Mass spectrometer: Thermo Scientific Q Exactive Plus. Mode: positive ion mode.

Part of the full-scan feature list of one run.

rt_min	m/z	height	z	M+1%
11.17	615.575	4.6e5	-	-
11.17	606.181	4.4e5	-	-
11.19	557.665	3.0e6	3	85
11.19	498.963	1.6e6	3	66
11.19	629.399	1.5e6	-	-
11.19	535.009	1.5e6	-	-
11.19	629.599	1.4e6	-	-
11.19	527.504	1.1e6	3	70
11.19	629.198	1.0e6	-	-
11.19	629.801	9.9e5	-	-
11.19	614.584	9.0e5	-	-
11.19	527.672	8.3e5	-	-
11.19	601.876	7.2e5	2	96
11.19	540.638	7.1e5	3	76
11.19	614.785	6.8e5	-	-
11.19	624.783	5.6e5	-	-
11.19	614.986	5.6e5	-	-
11.19	493.288	5.5e5	3	82
11.19	614.384	5.2e5	-	-
11.19	487.612	4.9e5	3	95
11.19	615.978	4.8e5	-	-
11.19	619.183	4.7e5	1	56
11.19	619.383	4.6e5	-	-
11.19	622.788	4.6e5	-	-
11.19	612.371	4.2e5	-	-
11.19	625.792	4.2e5	-	-
11.20	638.204	1.6e6	-	-
11.20	542.180	1.5e6	-	-
11.20	534.842	1.3e6	-	-
11.20	638.404	1.2e6	-	-
11.20	551.989	9.4e5	3	96
11.20	638.003	9.1e5	-	-
11.20	623.389	8.4e5	-	-
11.20	546.313	8.3e5	3	85
11.20	534.675	8.1e5	-	-
11.20	613.360	7.4e5	1	38
11.20	602.127	7.3e5	-	-
11.20	646.808	7.0e5	-	-
11.20	623.189	6.4e5	-	-
11.20	623.590	6.2e5	-	-
